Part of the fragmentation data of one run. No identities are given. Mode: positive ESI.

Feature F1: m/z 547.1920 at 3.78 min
[233.0836, 17];[234.0910, 4];[337.0265, 7];[337.1062, 100];[338.1079, 21]

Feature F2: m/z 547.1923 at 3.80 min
[215.0275, 4];[233.0788, 12];[337.1057, 100];[338.1093, 32];[339.1154, 5]

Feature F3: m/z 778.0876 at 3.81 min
[156.9878, 16];[216.9274, 17];[246.9143, 12];[277.9579, 13];[295.0258, 15];[298.9836, 24];[317.9363, 16];[337.9216, 10];[353.9936, 11];[357.9499, 17];[368.8331, 12];[369.9083, 17];[373.0791, 15];[390.2470, 17];[391.1030, 19];[392.8989, 11];[415.9706, 17];[441.0316, 13];[449.9453, 29];[465.0963, 11];[467.0648, 13];[473.0412, 14];[486.0717, 12];[521.3083, 19];[542.0086, 15];[565.9611, 26];[581.9805, 13];[629.0703, 13];[689.0718, 14];[693.9992, 100];[694.9690, 13];[695.0128, 10];[695.9933, 15];[710.8245, 15];[736.0262, 28];[775.0695, 11]

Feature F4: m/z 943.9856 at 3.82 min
[379.2333, 19];[407.0501, 10];[509.9016, 11];[536.2476, 10];[541.0846, 9];[546.0972, 5];[569.0275, 10];[593.9807, 11];[624.9344, 8];[639.3101, 14];[642.8446, 11];[663.3639, 13];[664.8676, 8];[671.1095, 9];[691.5073, 5];[744.1961, 7];[851.0881, 15];[872.1893, 8];[901.9981, 22];[943.9951, 100]

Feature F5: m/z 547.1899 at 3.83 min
[233.0781, 17];[337.1059, 100];[338.1058, 12]

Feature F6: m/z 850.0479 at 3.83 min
[123.0876, 5];[155.9346, 4];[193.9974, 6];[212.9227, 7];[227.9282, 9];[236.9583, 5];[246.9157, 4];[299.9244, 17];[319.9236, 12];[327.0327, 4];[332.9737, 4];[337.1035, 7];[358.9329, 5];[386.9323, 4];[431.9319, 5];[443.0110, 5];[451.9745, 5];[471.9376, 6];[540.8813, 6];[543.9585, 9];[563.8652, 4];[563.9713, 9];[583.9800, 7];[611.2605, 5];[655.8310, 5];[656.0057, 6];[675.9745, 23];[677.0044, 5];[807.8306, 11];[808.0044, 100];[808.9271, 6];[809.0090, 16];[810.0123, 5];[850.0480, 34]

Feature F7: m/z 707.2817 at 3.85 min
[205.1436, 4];[337.1015, 33];[338.0336, 4];[338.1108, 7];[365.1349, 100];[366.1214, 18];[366.1413, 16];[367.1476, 6];[409.0434, 8];[446.6577, 4];[622.0439, 4];[664.0848, 4]

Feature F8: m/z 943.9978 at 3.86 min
[338.1167, 13];[341.8854, 7];[408.0238, 7];[409.0279, 14];[427.1291, 12];[432.8853, 11];[453.9365, 6];[472.9798, 11];[502.0420, 11];[547.3355, 19];[626.2429, 11];[638.3440, 8];[661.3373, 8];[663.0549, 7];[663.3333, 16];[664.6122, 11];[876.9935, 12];[903.0312, 13];[944.0002, 100]

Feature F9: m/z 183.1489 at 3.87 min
[97.9509, 15];[112.0507, 26];[125.0628, 12];[141.9472, 10];[156.1358, 33];[159.9592, 42];[164.1054, 14];[177.9672, 5];[183.1502, 100]

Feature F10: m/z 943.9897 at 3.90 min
[298.1146, 33];[309.1817, 19];[323.0414, 19];[330.9066, 18];[354.0933, 10];[400.0334, 36];[433.9511, 8];[464.1708, 14];[612.9999, 22];[635.3378, 15];[663.3495, 13];[728.0626, 20];[877.0372, 9];[943.9853, 100]

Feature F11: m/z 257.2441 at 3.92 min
[87.0480, 10];[95.0785, 21];[105.0225, 15];[107.0795, 18];[121.0814, 7];[123.0437, 19];[163.0813, 12];[173.1472, 16];[199.1719, 14];[205.9541, 11];[215.0161, 16];[220.2162, 12];[223.0514, 7];[238.2214, 13];[239.1280, 8];[240.2402, 14];[257.2419, 100]

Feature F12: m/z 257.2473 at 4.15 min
[85.0629, 20];[85.0942, 17];[103.0757, 20];[127.1505, 23];[131.1051, 12];[137.9295, 16];[163.0785, 45];[164.0876, 17];[203.1031, 6];[235.0866, 17];[237.2171, 9];[257.2441, 100]

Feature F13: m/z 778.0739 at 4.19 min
[111.0415, 13];[112.0242, 15];[164.0757, 12];[234.9241, 12];[247.0814, 12];[257.0707, 11];[265.0197, 13];[285.0943, 20];[317.9385, 10];[335.0796, 11];[335.9410, 9];[337.1143, 16];[337.9601, 9];[340.9440, 18];[385.9395, 11];[410.0750, 14];[420.9827, 15];[433.1124, 11];[461.1877, 18];[481.8969, 21];[485.0457, 13];[485.0866, 9];[513.0187, 10];[521.2109, 12];[561.9906, 18];[610.2592, 14];[611.0400, 14];[631.2537, 10];[635.0482, 17];[693.8313, 13];[693.8755, 18];[693.9192, 15];[693.9930, 100];[694.8467, 18];[695.0023, 20];[735.8312, 10]

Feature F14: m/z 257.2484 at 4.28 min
[85.1038, 15];[103.0648, 16];[111.0737, 20];[140.1023, 16];[143.1028, 18];[159.1379, 11];[163.1384, 19];[167.1262, 13];[177.1535, 18];[191.0587, 13];[239.1147, 11];[239.1624, 16];[257.2469, 100]

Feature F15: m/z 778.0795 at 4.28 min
[210.0928, 12];[225.1149, 11];[225.9316, 13];[229.0744, 27];[232.9808, 10];[244.9161, 14];[249.0468, 10];[251.9972, 13];[253.9654, 13];[287.9510, 19];[316.8647, 10];[337.1220, 9];[357.9143, 9];[381.2368, 8];[392.9405, 14];[393.3071, 12];[409.9417, 11];[409.9700, 12];[411.2466, 8];[440.0162, 13];[449.0054, 14];[449.9571, 16];[486.0495, 11];[495.0805, 8];[539.1088, 8];[581.9133, 8];[584.3192, 9];[692.9465, 10];[693.7778, 12];[693.9239, 26];[694.0002, 100];[695.0021, 18];[719.0335, 8];[735.8657, 12];[736.0222, 24];[736.0643, 14]

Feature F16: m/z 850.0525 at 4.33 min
[176.0011, 5];[224.7594, 4];[235.9488, 5];[245.9328, 5];[298.8995, 5];[543.9253, 6];[563.9796, 5];[635.3662, 4];[675.9189, 8];[675.9895, 16];[696.0287, 4];[807.8468, 5];[807.8977, 19];[808.0037, 100];[808.9675, 12];[809.0132, 14];[850.0555, 28]

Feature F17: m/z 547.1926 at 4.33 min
[233.0710, 14];[337.1045, 100];[338.1024, 17]

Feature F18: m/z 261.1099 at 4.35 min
[243.0730, 100];[243.1537, 69]

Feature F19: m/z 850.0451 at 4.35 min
[155.9803, 8];[175.9914, 7];[209.9499, 6];[227.9063, 6];[232.0305, 6];[276.9692, 8];[299.9312, 7];[328.9727, 6];[359.9183, 9];[431.9025, 7];[451.9808, 7];[471.9558, 10];[480.0070, 6];[481.9904, 7];[536.9228, 6];[563.8175, 6];[563.8880, 6];[563.9394, 9];[563.9678, 6];[564.9453, 6];[583.9176, 6];[583.9681, 6];[584.9578, 8];[592.9636, 6];[635.9265, 10];[636.3237, 6];[655.9742, 8];[657.0054, 7];[675.8973, 12];[675.9776, 21];[807.7101, 8];[807.8431, 14];[808.0081, 100];[808.9440, 13];[809.0094, 23];[850.0539, 52]

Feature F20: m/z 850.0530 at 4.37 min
[157.9545, 4];[227.9866, 4];[246.9342, 5];[299.9109, 5];[337.9069, 5];[339.9424, 10];[341.1086, 7];[405.0421, 5];[409.9692, 5];[431.9491, 12];[543.9316, 4];[563.9740, 5];[588.3809, 4];[675.9598, 19];[695.9907, 7];[807.6451, 5];[807.8002, 4];[807.8560, 16];[808.0111, 100];[808.8239, 6];[808.9305, 17];[809.0170, 27];[850.0582, 55]

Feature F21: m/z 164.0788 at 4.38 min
[105.0059, 35];[105.0341, 100];[138.1286, 36];[164.0765, 71]

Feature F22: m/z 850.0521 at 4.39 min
[227.9161, 5];[256.9486, 4];[319.9105, 7];[319.9336, 7];[339.9063, 4];[348.9854, 5];[391.9327, 4];[427.9203, 5];[432.9489, 5];[452.9311, 5];[503.9533, 5];[543.9503, 6];[563.9388, 14];[580.0804, 4];[584.0165, 5];[609.3165, 4];[655.9601, 5];[675.9619, 12];[676.9581, 4];[807.4554, 4];[807.8092, 9];[808.0083, 100];[809.0058, 21];[810.0200, 7];[850.0597, 62]

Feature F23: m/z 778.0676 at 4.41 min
[204.8677, 14];[245.9373, 20];[327.9908, 14];[345.0510, 10];[389.9340, 15];[391.1127, 18];[434.0046, 21];[449.9293, 17];[467.8891, 15];[469.9415, 22];[484.9766, 18];[485.0554, 13];[487.0711, 26];[494.2735, 14];[495.3994, 11];[511.0612, 11];[520.9906, 14];[527.0471, 17];[541.9988, 29];[542.9716, 14];[554.2018, 18];[581.9333, 20];[693.2354, 15];[693.7958, 12];[694.0015, 100];[694.9371, 15];[694.9899, 12];[695.9941, 16];[714.1584, 12];[725.9662, 14];[736.0027, 20];[736.0482, 49];[736.9641, 17];[737.2027, 10];[756.1547, 14];[757.7917, 16]

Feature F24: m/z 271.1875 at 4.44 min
[98.9978, 7];[99.0794, 10];[165.1280, 9];[236.2071, 7];[251.0921, 8];[255.1348, 12];[271.1854, 100]

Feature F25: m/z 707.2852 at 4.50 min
[243.0840, 4];[337.1050, 23];[338.1070, 5];[365.1364, 100];[366.1200, 16];[366.1448, 22];[366.6985, 4];[367.1399, 5];[407.0664, 7];[409.0444, 6];[419.0938, 5];[506.1948, 4];[579.9614, 7]

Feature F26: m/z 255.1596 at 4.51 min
[107.0823, 16];[139.0564, 24];[149.0528, 30];[151.1010, 25];[163.0736, 25];[167.1338, 40];[186.1559, 31];[195.1165, 49];[195.1415, 27];[195.8094, 6];[196.1484, 66];[196.2089, 33];[196.9870, 6];[211.0944, 19];[225.0205, 16];[229.0363, 35];[238.2224, 24];[238.9810, 28];[255.1614, 100]

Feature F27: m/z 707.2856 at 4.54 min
[243.1143, 5];[247.0535, 4];[249.1475, 5];[257.8871, 5];[301.0142, 5];[313.0366, 5];[321.1918, 4];[337.0451, 6];[337.1050, 31];[338.0831, 5];[338.1031, 6];[339.0958, 5];[365.0596, 12];[365.1343, 100];[366.0766, 8];[366.1396, 18];[367.1397, 11];[367.2617, 5];[376.1687, 5];[381.1038, 5];[394.3027, 5];[395.2426, 4];[407.0563, 7];[409.0560, 8];[435.0437, 7];[471.1295, 5];[478.2832, 6];[507.3008, 4];[527.1658, 5];[579.9756, 9];[580.9672, 6];[622.0151, 5];[664.0739, 4];[685.0710, 5];[690.0330, 4]

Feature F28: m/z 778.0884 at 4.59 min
[163.9308, 12];[171.1034, 17];[177.0784, 16];[219.0954, 12];[227.8765, 18];[237.9365, 13];[246.9133, 24];[267.0055, 11];[270.9415, 11];[317.9426, 14];[337.1068, 20];[365.1407, 24];[391.0940, 19];[421.0097, 25];[433.0648, 14];[437.0921, 17];[497.1143, 11];[537.2738, 14];[576.8486, 11];[608.1251, 11];[611.2299, 13];[636.2626, 11];[641.3029, 20];[693.8477, 18];[693.9081, 38];[693.9454, 64];[693.9837, 100];[695.0014, 15];[695.9899, 17];[735.3215, 11];[735.7888, 21];[735.9573, 11];[736.0484, 63];[736.6729, 14];[751.1545, 19];[778.0780, 69]

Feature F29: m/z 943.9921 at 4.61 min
[168.9724, 16];[209.0713, 20];[226.9998, 20];[238.2404, 8];[261.0445, 13];[267.0558, 10];[321.1846, 26];[344.1514, 24];[349.9087, 21];[437.0810, 13];[503.8405, 9];[509.0101, 10];[524.0247, 14];[581.0444, 14];[618.3980, 24];[631.2296, 20];[659.3862, 23];[663.3612, 29];[664.3701, 18];[678.9803, 5];[757.0992, 15];[767.1360, 15];[825.2499, 18];[828.9155, 20];[941.5836, 8];[943.9902, 100]

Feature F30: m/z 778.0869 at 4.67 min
[221.1269, 14];[224.9376, 14];[245.0085, 17];[246.9005, 22];[291.1698, 15];[315.9384, 16];[315.9563, 12];[317.9454, 22];[333.0412, 12];[337.0953, 14];[339.2148, 16];[357.2409, 17];[357.9668, 18];[391.1251, 12];[429.9685, 14];[449.9799, 28];[462.2144, 25];[467.3075, 19];[485.0717, 12];[486.0673, 17];[495.3219, 12];[541.9492, 16];[543.9982, 10];[561.9786, 39];[618.1423, 13];[621.1984, 11];[649.1411, 17];[693.8710, 32];[693.9818, 100];[694.0471, 21];[694.1492, 16];[694.9951, 31];[736.0074, 25];[736.0518, 35];[776.0633, 14];[778.0870, 41]

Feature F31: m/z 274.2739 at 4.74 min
[133.1040, 61];[201.0383, 100];[230.2496, 54];[253.0598, 81];[256.2478, 46];[256.2715, 51];[268.2507, 51]

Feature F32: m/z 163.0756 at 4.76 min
[105.0301, 100]

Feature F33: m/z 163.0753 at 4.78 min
[105.0369, 100];[132.9715, 19];[139.9758, 15]

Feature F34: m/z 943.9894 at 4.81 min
[227.0676, 82];[234.0262, 82];[262.1135, 100];[337.1098, 52];[365.1532, 55];[367.1904, 42];[368.7033, 29];[380.8488, 39];[392.9594, 59];[401.1060, 65];[436.8921, 73];[441.1404, 61];[453.9144, 27];[458.8928, 50];[462.9740, 64];[468.2004, 38];[469.2705, 62];[520.0292, 48];[548.0302, 61];[593.0486, 67];[600.8163, 33];[603.0637, 70];[637.2823, 42];[656.2120, 74];[663.3624, 74];[664.3571, 55];[688.0804, 36];[689.3334, 50];[691.5171, 35];[760.9734, 56];[783.0066, 26];[798.0229, 44];[810.9882, 80];[895.2336, 29]

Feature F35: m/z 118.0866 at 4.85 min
[118.0089, 9];[118.0867, 100];[118.1248, 13]

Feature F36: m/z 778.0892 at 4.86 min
[241.9302, 18];[245.9332, 33];[297.9344, 11];[317.9356, 13];[317.9620, 27];[327.0066, 15];[338.9628, 18];[352.7394, 8];[383.9845, 11];[391.0745, 27];[408.0325, 14];[429.9296, 28];[431.0601, 5];[433.1117, 4];[440.9733, 29];[449.9693, 21];[480.0029, 5];[515.1140, 22];[518.9897, 27];[561.9771, 29];[581.9799, 18];[582.9896, 24];[631.9278, 13];[691.2483, 20];[693.6924, 14];[693.8983, 16];[693.9312, 22];[693.9840, 100];[694.9788, 23];[695.0222, 21];[696.0132, 17];[735.9548, 18];[736.0552, 29];[736.9519, 7];[737.0490, 13]

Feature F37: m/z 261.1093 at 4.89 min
[151.1314, 65];[243.1852, 100]

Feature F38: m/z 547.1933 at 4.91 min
[233.0772, 12];[337.0211, 5];[337.1043, 100];[338.0689, 8];[338.1076, 21];[339.1092, 4]

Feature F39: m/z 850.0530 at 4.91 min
[167.0937, 6];[221.9463, 6];[228.0556, 7];[230.0592, 5];[233.0837, 5];[236.9596, 7];[245.9199, 6];[245.9469, 9];[248.9163, 7];[276.9730, 6];[277.9364, 6];[311.0350, 8];[320.9337, 5];[346.9473, 7];[359.9604, 6];[411.9641, 6];[412.9374, 8];[431.9117, 7];[451.7841, 7];[543.9456, 9];[548.9654, 5];[552.0076, 6];[563.9694, 26];[564.9328, 8];[663.9692, 7];[675.9858, 23];[696.0098, 6];[807.0143, 7];[807.8996, 22];[807.9941, 100];[808.9379, 10];[808.9799, 22];[809.0270, 23];[809.9153, 7];[809.9661, 12];[850.0540, 35]

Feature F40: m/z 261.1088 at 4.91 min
[187.1250, 100];[201.0746, 71]

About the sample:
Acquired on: maXis
Method: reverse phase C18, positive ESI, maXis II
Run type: blank
Project: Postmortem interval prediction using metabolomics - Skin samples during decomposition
